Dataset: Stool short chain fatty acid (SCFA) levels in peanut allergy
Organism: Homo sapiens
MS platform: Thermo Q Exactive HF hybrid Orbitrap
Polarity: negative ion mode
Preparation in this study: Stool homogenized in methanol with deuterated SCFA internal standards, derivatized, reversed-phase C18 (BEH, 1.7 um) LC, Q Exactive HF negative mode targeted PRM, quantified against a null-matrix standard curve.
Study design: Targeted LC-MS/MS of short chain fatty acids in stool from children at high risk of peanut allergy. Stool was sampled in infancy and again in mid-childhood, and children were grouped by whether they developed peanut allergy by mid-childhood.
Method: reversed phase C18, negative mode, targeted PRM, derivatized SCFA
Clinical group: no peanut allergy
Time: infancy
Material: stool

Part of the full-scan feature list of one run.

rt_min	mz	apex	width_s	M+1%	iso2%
8.25	175.9678	6.3e3	7	-	-
8.25	257.9084	6.0e3	47	-	-
8.25	265.0305	5.5e3	49	-	-
8.25	343.8933	4.7e3	2	-	-
8.25	187.9337	4.6e3	24	-	-
8.26	429.8595	9.5e3	25	-	-
8.26	156.8939	5.4e3	26	-	-
8.26	214.8788	5.1e3	10	-	-
8.26	180.8119	4.9e3	4	-	-
8.26	294.1460	4.9e3	2	-	-
8.26	324.8820	4.6e3	13	-	-
8.26	181.9756	2.1e4	33	-	-
8.26	156.0655	8.5e3	3	-	-
8.26	196.8846	3.8e3	2	-	-
8.27	252.0123	1.1e4	61	-	-
8.27	157.8712	6.3e3	3	-	-
8.27	242.8744	6.0e3	4	-	-
8.27	287.9126	4.8e3	56	-	-
8.27	154.9318	4.6e3	3	-	-
8.27	218.9698	4.1e3	17	-	-
8.27	322.1599	1.6e4	4	-	-
8.27	225.0489	1.5e4	1	-	-
8.27	227.0921	1.2e4	41	-	-
8.27	235.9894	9.7e3	4	-	-
8.27	185.0423	3.8e3	2	-	-
8.28	239.1226	1.3e4	60	-	-
8.28	179.0341	4.4e3	20	-	-
8.28	300.9021	1.9e4	70	-	-
8.28	445.1114	1.0e4	3	-	-
8.28	462.8791	3.9e3	30	-	-
8.28	229.1077	3.9e3	13	-	-
8.28	154.8974	3.9e3	5	-	-
8.28	244.8878	3.8e3	12	-	-
8.29	321.9035	6.1e3	30	-	-
8.29	337.8887	4.7e3	59	-	-
8.29	156.9243	4.4e3	24	-	-
8.29	181.9368	4.0e3	24	-	-
8.29	256.0728	7.3e3	10	-	-
8.29	160.9144	4.4e3	11	-	-
8.30	174.9958	6.6e3	5	-	-
8.30	157.8714	6.0e3	2	-	-
8.30	433.8365	5.3e3	57	-	-
8.30	389.8913	5.0e3	9	-	-
8.30	341.9054	4.3e3	4	-	-
8.31	327.8591	4.4e3	25	-	-
8.31	310.8620	4.2e3	11	-	-
8.31	237.9072	3.9e3	2	-	-
8.31	307.8559	5.1e3	16	-	-
8.31	325.9063	4.0e3	9	-	-
8.32	297.1165	4.8e3	4	-	-
8.32	363.0425	5.8e3	2	-	-
8.32	334.1157	5.0e3	2	-	-
8.32	325.0941	2.1e4	3	26	-
8.32	288.1099	1.7e4	3	-	-
8.32	299.0263	1.5e4	2	-	-
8.32	174.0012	5.0e3	23	-	-
8.32	171.0266	4.1e3	6	-	-
8.32	336.8905	3.8e3	3	-	-
8.33	228.1600	1.8e4	4	-	-
8.33	164.8946	3.8e3	4	-	-
8.34	313.1116	9.8e3	5	-	-
8.34	225.1671	9.5e3	3	-	-
8.34	157.8714	6.8e3	4	-	-
8.34	248.0675	4.2e3	2	-	-
8.34	435.2962	6.2e3	3	-	-
8.34	157.0496	7.3e3	60	-	-
8.35	280.0938	8.7e3	4	-	-
8.35	332.9319	4.7e3	25	-	-
8.35	295.8816	3.8e3	12	-	-
8.36	327.9738	1.5e4	60	-	-
8.36	171.8311	4.8e3	4	-	-
8.36	340.8861	4.4e3	18	-	-
8.36	207.0657	4.3e3	15	-	-
8.36	162.9115	3.8e3	2	-	-
8.36	229.9369	5.3e3	57	-	-
8.37	463.1221	1.6e4	3	-	-
8.37	321.0662	6.8e3	2	-	-
8.37	323.0569	6.2e3	8	-	-
8.37	393.8494	4.2e3	17	-	-
8.38	342.9474	3.7e3	27	-	-
8.38	453.2859	1.0e4	3	-	-
8.38	222.9153	4.9e3	12	-	-
8.38	264.9092	4.5e3	12	-	-
8.39	407.2803	4.1e3	2	-	-
8.39	257.1393	5.8e3	7	-	-
8.39	437.8483	5.3e3	26	-	-
8.39	222.8988	4.7e3	58	-	-
8.39	183.0267	4.4e3	22	-	-
8.39	180.8124	4.0e3	5	-	-
8.40	253.9549	1.8e4	62	-	-
8.40	241.8822	1.5e4	60	-	-
8.40	301.9181	1.3e4	60	-	-
8.40	196.9463	1.2e4	10	-	-
8.40	307.8904	1.0e4	60	-	-
8.40	235.9899	9.9e3	3	-	-
8.40	282.9495	9.2e3	28	-	-
8.40	162.8925	8.6e3	61	-	-
8.40	157.8712	7.5e3	7	-	-
8.40	174.9961	6.9e3	6	-	-
8.40	369.9055	6.8e3	59	-	-
8.40	181.0150	5.2e3	15	-	-
8.40	225.1669	5.1e3	3	-	-
8.40	171.1018	5.0e3	46	-	-
8.40	358.1411	4.4e3	9	-	-
8.40	207.9836	4.3e3	25	-	-
8.40	207.8362	1.2e4	24	-	-
8.41	379.1931	9.8e3	3	-	-
8.41	401.1466	5.0e3	2	-	-
8.41	315.1912	1.2e4	3	-	-
8.41	458.1431	1.1e4	3	-	-
8.41	266.9100	6.6e3	59	-	-
8.42	357.1377	1.8e4	20	-	-
8.42	241.8917	1.6e4	60	-	-
8.42	247.9235	1.5e4	61	-	-
8.42	352.1744	1.1e4	3	-	-
8.42	384.1851	7.3e3	2	-	-
8.42	431.1938	5.6e3	2	-	-
8.42	429.1842	4.1e3	2	-	-
8.42	365.8887	5.2e3	1	-	-
8.42	215.8680	1.4e4	62	-	-
8.42	385.9759	9.9e3	3	-	-
8.42	261.8923	5.8e3	11	-	-
8.42	160.9345	5.7e3	25	-	-
8.42	418.1079	4.2e3	2	-	-
8.42	354.8954	4.2e3	6	-	-
8.43	259.1550	5.7e3	5	-	-
8.43	375.8440	4.5e3	4	-	-
8.43	385.8735	4.3e3	14	-	-
8.43	174.9974	4.2e3	2	-	-
8.43	180.0407	4.1e3	13	-	-
8.44	338.0994	1.4e4	3	-	-
8.44	322.1599	1.2e4	4	-	-
8.44	309.8794	8.1e3	27	-	-
8.44	235.9918	7.0e3	2	-	-
8.44	390.8743	4.3e3	23	-	-
8.44	356.8877	4.0e3	13	-	-
8.45	453.0932	6.3e3	2	-	-
8.45	183.9124	5.0e3	23	-	-
8.45	373.9051	4.2e3	4	-	-
8.45	219.9228	4.2e3	2	-	-
8.45	169.0497	3.9e3	4	-	-
8.45	485.1039	7.8e3	3	-	-
8.46	238.0466	4.5e3	5	-	-
8.46	307.8748	3.9e3	11	-	-
8.46	388.1707	1.4e4	4	-	-
8.46	325.9063	4.7e3	48	-	-
8.46	154.8975	4.4e3	21	-	-
8.47	498.2896	4.5e3	2	-	-
8.47	438.8737	4.3e3	24	-	-
8.48	184.8949	4.0e3	3	-	-
8.48	322.9041	5.5e3	59	-	-
8.48	347.1017	5.4e3	3	-	-
8.49	418.0348	1.3e4	3	-	-
8.49	491.0269	8.0e3	3	-	-
8.49	267.8479	6.9e3	58	-	-
8.49	301.0962	4.6e3	3	-	-
8.49	387.1145	4.2e3	12	-	-
8.49	437.9689	4.2e3	2	-	-
8.49	398.0756	4.1e3	2	-	-
8.49	284.9245	3.8e3	16	-	-
8.49	324.9425	3.8e3	9	-	-
8.50	396.9895	1.4e4	3	-	-
8.50	435.9715	9.9e3	3	-	-
8.50	446.0298	7.0e3	3	-	-
8.50	292.9867	5.5e3	59	-	-
8.50	404.0630	5.5e3	2	-	-
8.50	358.0576	3.7e3	2	-	-
8.50	187.0968	1.4e4	62	-	-
8.50	398.9873	1.1e4	3	40	-
8.50	433.9740	1.0e4	3	-	-
8.50	436.0738	7.1e3	3	-	-
8.50	321.9424	5.6e3	58	-	-
8.50	329.1428	5.1e3	14	-	-
8.50	324.8820	4.5e3	10	-	-
8.50	169.0497	4.3e3	3	-	-
8.50	243.1599	4.2e3	8	-	-
8.50	188.9068	3.7e3	24	-	-
8.51	273.9183	9.3e3	60	-	-
8.51	225.9152	6.3e3	58	-	-
8.51	397.9977	6.2e3	2	-	-
8.51	315.8331	3.7e3	4	-	-
8.51	307.8748	4.3e3	12	-	-
8.51	375.8440	4.0e3	6	-	-
8.51	214.8788	3.8e3	7	-	-
8.52	310.1600	1.2e4	3	-	-
8.52	229.0502	4.8e3	3	-	-
8.52	262.8511	4.0e3	26	-	-
8.52	210.9831	4.4e3	8	-	-
8.52	274.9601	4.3e3	6	-	-
8.53	185.0811	5.8e3	59	-	-
8.53	307.1411	5.5e3	2	-	-
8.53	310.8620	4.1e3	1	-	-
8.53	171.8311	4.1e3	15	-	-
8.53	261.9196	3.8e3	12	-	-
8.54	150.9458	5.1e3	57	-	-
8.54	171.0266	4.8e3	16	-	-
8.54	290.8985	4.1e3	26	-	-
8.55	199.9207	1.3e4	61	-	-
8.55	377.8437	4.9e3	59	-	-
8.55	193.9260	4.6e3	58	-	-
8.55	252.1149	8.4e3	3	-	-
8.55	331.1551	4.4e3	7	-	-
8.56	196.9463	1.3e4	10	-	-
8.56	366.1077	4.5e3	3	-	-
8.56	293.8848	1.1e4	59	-	-
8.56	190.9465	6.5e3	23	-	-
8.56	352.8721	6.1e3	34	-	-
8.56	298.1204	5.8e3	3	-	-
8.57	255.1237	4.2e3	12	-	-
8.58	352.1515	4.4e3	3	-	-
8.58	167.8358	1.3e4	22	-	-
8.58	217.8651	9.5e3	26	-	-
8.58	196.8846	3.8e3	20	-	-
8.59	213.1127	5.9e3	8	-	-
8.59	267.9087	1.1e4	60	-	-
8.59	205.8391	1.1e4	25	-	-
8.59	304.9174	6.8e3	58	-	-
8.59	345.8641	4.8e3	25	-	-
8.60	232.9315	1.1e4	61	-	-
8.60	254.9055	5.3e3	22	-	-
8.60	154.9318	4.4e3	19	-	-
8.60	291.8649	3.9e3	21	-	-
8.60	169.8327	9.4e3	24	-	-
8.60	181.0157	5.4e3	5	-	-
8.60	237.8972	4.4e3	58	-	-
8.60	155.9304	4.1e3	9	-	-
8.62	463.1221	7.1e3	4	-	-
8.62	322.8929	4.8e3	23	-	-
8.62	354.8959	4.1e3	10	-	-
8.62	235.9903	9.3e3	5	-	-
8.62	174.9964	6.6e3	5	-	-
8.62	283.9468	5.2e3	59	-	-
8.62	230.9085	3.9e3	6	-	-
8.63	254.8919	5.0e3	3	-	-
8.63	256.8894	3.8e3	2	-	-
8.64	433.2805	7.4e3	3	-	-
8.64	323.9004	5.6e3	59	-	-
8.64	180.8121	4.3e3	19	-	-
8.65	221.9207	1.6e4	2	-	-
8.65	157.8714	6.4e3	5	-	-
8.65	232.7636	1.4e4	6	-	-
8.65	235.8616	9.3e3	5	-	-
8.65	212.1003	5.8e3	3	-	-
8.65	252.8833	4.2e3	3	-	-
8.65	295.8816	3.9e3	13	-	-
8.66	166.9259	5.9e3	45	-	-
8.66	214.8788	5.4e3	6	-	-
8.66	265.1478	5.1e3	58	-	-
8.66	188.8869	4.7e3	53	-	-
8.66	447.2214	4.5e3	15	-	-
8.66	310.8620	4.1e3	14	-	-
8.66	496.0232	3.8e3	2	-	-
8.66	195.9240	3.7e3	3	-	-
8.67	472.0833	1.6e4	3	-	-
8.67	488.0058	1.2e4	3	-	-
8.67	495.0333	9.3e3	4	-	-
8.67	380.2371	7.2e3	11	-	-
8.67	305.9176	6.2e3	47	-	-
8.67	494.0252	5.5e3	3	-	-
8.67	351.9007	5.1e3	26	-	-
8.67	356.8878	4.3e3	43	-	-
8.67	485.0731	1.7e4	3	26	-
8.67	485.0828	1.5e4	3	-	-
8.67	489.0309	1.0e4	3	-	-
8.67	477.0751	7.6e3	2	-	-
8.67	491.0262	6.6e3	3	-	-
8.67	481.0412	6.2e3	2	-	-
8.67	436.0858	5.0e3	2	-	-
8.68	424.1531	2.5e4	2	-	-
8.68	491.0700	1.8e4	3	-	-
8.68	488.9995	1.2e4	4	-	-
8.68	234.0518	1.0e4	4	-	-
8.68	409.0666	9.0e3	2	-	-
8.68	493.0667	7.6e3	3	-	-
8.68	378.1474	4.8e3	3	-	-
8.68	227.9814	4.7e3	8	-	-
8.68	497.0312	4.6e3	3	-	-
8.68	180.9227	4.4e3	6	-	-
8.68	346.1366	4.4e3	3	-	-
8.68	237.9073	3.8e3	5	-	-
8.68	441.0774	1.4e4	2	-	-
8.68	280.8982	1.0e4	41	-	-
8.68	230.7659	9.8e3	7	-	-
8.68	499.0831	9.3e3	3	-	-
8.68	487.9914	7.5e3	5	-	-
8.68	154.9729	7.3e3	2	-	-
8.68	218.9819	7.0e3	58	-	-
8.68	405.2646	7.0e3	3	-	-
8.68	314.8507	6.0e3	53	-	-
8.68	199.0969	5.7e3	56	-	-
8.68	487.0307	5.5e3	2	-	-
8.68	167.1068	5.0e3	14	-	-
8.68	244.9475	4.8e3	59	-	-
8.68	374.0871	4.7e3	2	-	-
8.68	264.9092	3.9e3	17	-	-
8.69	451.2700	2.3e4	3	26	-
8.69	279.6140	8.8e3	2	-	-
8.69	473.2519	6.2e3	2	-	-
8.69	424.0795	5.1e3	3	-	-
8.69	286.9122	6.1e3	51	-	-
8.69	183.0267	5.0e3	7	-	-
8.69	248.8869	4.9e3	2	-	-
8.69	492.8055	3.8e3	35	-	-
8.70	376.1515	1.4e4	3	-	-
8.70	234.7611	1.0e4	6	-	-
8.70	241.1321	6.5e3	4	-	-
8.71	235.9902	8.8e3	6	-	-
8.71	174.9964	6.3e3	6	-	-
8.71	386.9666	6.1e3	4	-	-
8.71	157.8712	5.5e3	2	-	-
8.71	181.0154	4.5e3	6	-	-
8.71	385.8737	4.0e3	7	-	-
8.71	325.0964	3.7e3	6	-	-
8.71	223.9179	5.5e3	6	-	-
8.71	230.9085	4.0e3	8	-	-
8.72	174.0012	4.3e3	27	-	-
8.72	255.8220	4.1e3	31	-	-
8.72	465.1535	4.1e3	2	-	-
8.72	417.1164	2.4e4	3	21	-
8.72	341.1426	1.3e4	9	-	-
8.72	329.1428	7.7e3	6	-	-
8.72	324.9426	3.8e3	8	-	-
8.73	254.8919	4.0e3	8	-	-
8.73	379.9218	3.9e3	9	-	-
8.73	257.1029	1.1e4	17	-	-
8.73	320.8709	3.9e3	8	-	-
8.74	182.8992	1.0e4	61	-	-
8.74	179.0341	4.2e3	13	-	-
8.74	198.0926	1.3e4	3	-	-
8.74	365.8890	4.6e3	3	-	-
8.75	212.1004	7.7e3	11	-	-
8.76	320.9035	6.9e3	18	-	-
8.76	157.8714	6.8e3	4	-	-
8.76	184.8890	4.0e3	10	-	-
8.76	332.0412	6.0e3	2	-	-
8.76	337.0331	9.1e3	2	-	-
8.77	305.0220	4.5e3	2	-	-
8.78	235.9905	9.5e3	3	-	-
8.78	174.9967	6.2e3	3	-	-
8.78	181.0157	4.5e3	6	-	-
8.78	185.0424	3.9e3	4	-	-
8.79	357.1741	2.1e4	9	24	-
8.79	356.1113	9.3e3	2	-	-
8.79	470.1041	8.0e3	2	-	-
8.79	420.8596	3.7e3	5	-	-
8.80	279.0849	1.0e4	15	-	-
8.80	235.8609	9.7e3	3	-	-
8.80	172.0971	6.4e3	59	-	-
8.80	159.9809	5.9e3	38	-	-
8.80	157.8712	5.7e3	2	-	-
8.80	342.8247	4.0e3	2	-	-
8.80	235.8628	8.0e3	4	-	-
8.80	469.2807	3.8e3	2	-	-
8.81	171.8310	5.2e3	13	-	-
8.81	397.8259	4.5e3	8	-	-
8.81	196.8846	4.1e3	8	-	-
8.82	471.2421	2.1e4	3	-	-
8.82	449.0886	5.1e3	2	-	-
8.82	288.9530	5.4e3	59	-	-
8.83	235.9902	9.9e3	4	-	-
8.83	174.9962	6.0e3	4	-	-
8.83	254.9055	4.5e3	27	-	-
8.83	243.1235	3.9e3	7	-	-
8.83	367.7685	4.4e3	3	-	-
8.84	365.7711	1.3e4	4	-	-
8.84	385.8735	3.7e3	10	-	-
8.84	363.7738	2.6e4	4	-	-
8.84	267.8729	2.1e4	3	-	-
8.84	494.7837	7.0e3	3	-	-
8.84	233.9662	6.7e3	3	-	-
8.84	157.8712	6.5e3	4	-	-
8.84	365.8889	4.7e3	4	-	-
8.84	465.2466	4.6e3	3	-	-
8.84	315.8332	4.4e3	17	-	-
8.85	369.8609	4.6e3	42	-	-
8.85	229.1078	3.8e3	10	-	-
8.85	361.7761	1.6e4	4	-	-
8.85	401.8853	6.0e3	59	-	-
8.85	492.7859	4.7e3	2	-	-
8.85	255.1237	4.3e3	4	-	-
8.86	327.1272	1.5e4	6	-	-
8.86	356.9240	4.4e3	5	-	-
8.86	234.0519	5.5e3	4	-	-
8.88	357.1378	1.9e4	7	17	-
8.88	181.0861	5.7e3	14	-	-
8.88	257.1394	5.1e3	11	-	-
8.88	235.8630	7.7e3	2	-	-
8.89	315.1273	5.7e3	31	-	-
8.89	157.8713	5.5e3	4	-	-
8.89	227.1285	4.7e3	10	-	-
8.89	291.8650	3.7e3	7	-	-
8.90	235.9901	1.0e4	4	-	-
8.90	174.9963	6.5e3	4	-	-
8.90	364.8778	4.8e3	32	-	-
8.90	181.0155	4.6e3	4	-	-
8.90	320.8709	3.7e3	8	-	-
8.90	299.9190	2.0e4	64	-	-
8.90	298.1562	1.3e4	50	-	-
8.90	299.1490	4.5e3	54	-	-
8.90	462.8792	4.3e3	8	-	-
